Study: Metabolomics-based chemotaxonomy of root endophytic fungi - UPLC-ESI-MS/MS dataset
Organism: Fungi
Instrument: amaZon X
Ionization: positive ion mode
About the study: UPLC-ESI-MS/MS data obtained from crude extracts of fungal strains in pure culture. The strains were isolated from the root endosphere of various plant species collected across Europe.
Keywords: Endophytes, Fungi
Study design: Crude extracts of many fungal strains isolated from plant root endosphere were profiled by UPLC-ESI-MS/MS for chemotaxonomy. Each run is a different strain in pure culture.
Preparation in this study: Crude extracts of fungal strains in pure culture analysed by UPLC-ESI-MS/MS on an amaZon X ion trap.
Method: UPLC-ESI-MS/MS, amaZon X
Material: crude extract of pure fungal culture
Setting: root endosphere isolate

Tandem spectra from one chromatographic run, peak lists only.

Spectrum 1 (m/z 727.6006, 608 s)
375.006/15
434.996/17
435.937/15
445.022/21
462.958/30
463.186/19
510.179/16
601.125/22
602.084/16
641.235/100
681.366/16
709.294/19
709.558/24
713.304/18

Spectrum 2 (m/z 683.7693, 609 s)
282.063/11
286.938/7
331.046/11
375.115/11
391.116/7
463.072/12
516.211/8
555.147/7
557.257/14
597.201/42
602.011/9
622.261/14
666.614/100
667.740/30

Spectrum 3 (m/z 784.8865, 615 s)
485.303/34
513.209/29
623.116/40
645.461/29
668.303/33
683.334/28
685.291/26
708.179/32
722.334/28
747.589/25
753.355/31
765.372/100
766.353/61
768.322/94

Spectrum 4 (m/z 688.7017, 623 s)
212.803/8
230.085/9
256.948/14
300.874/9
370.938/19
406.753/9
503.177/10
538.993/9
549.371/8
561.031/8
641.178/8
671.356/100
672.163/16
672.414/16

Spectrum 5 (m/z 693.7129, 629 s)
391.937/60
414.084/86
443.053/58
500.053/59
528.213/100
533.085/62
534.249/96
549.089/64
552.275/89
597.178/65
611.198/72
612.300/69
632.430/95
674.165/76

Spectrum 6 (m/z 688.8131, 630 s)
300.962/53
310.990/65
384.085/45
486.022/47
503.043/80
526.178/47
531.210/45
590.401/66
627.775/46
643.270/59
669.304/64
669.587/90
671.416/100
671.992/51

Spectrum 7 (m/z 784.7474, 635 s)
325.084/53
339.865/35
347.960/30
442.866/36
494.428/35
524.869/33
590.203/49
665.213/33
673.085/35
699.303/32
710.303/44
725.273/47
767.353/100
768.154/29

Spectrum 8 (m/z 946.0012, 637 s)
322.985/8
324.015/6
453.116/9
815.578/100
816.538/62
817.590/19
833.509/19
833.715/6
834.552/14
859.421/5
916.581/6
927.592/43
928.593/31
929.730/5

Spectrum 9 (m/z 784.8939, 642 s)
454.911/100
456.901/52
498.012/39
649.117/31
693.105/31
700.386/47
702.136/57
703.356/33
703.961/42
704.399/37
722.491/34
739.139/87
750.335/32
765.132/58

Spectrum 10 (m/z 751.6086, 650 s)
389.209/41
441.015/48
569.123/64
668.277/39
668.948/46
704.303/94
709.467/48
710.330/39
711.304/100
716.803/44
717.401/48
720.522/84
733.244/57
733.510/70

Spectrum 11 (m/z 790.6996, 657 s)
308.938/29
464.051/16
643.307/15
708.168/24
709.263/46
710.301/19
710.463/14
729.420/16
754.434/14
759.150/15
771.208/22
773.457/100
774.307/42
774.592/19

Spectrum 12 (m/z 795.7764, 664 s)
386.169/33
429.107/59
441.974/35
501.123/47
541.219/34
661.805/43
705.211/34
713.151/56
714.172/36
714.445/34
723.394/50
749.254/43
776.411/31
778.396/100
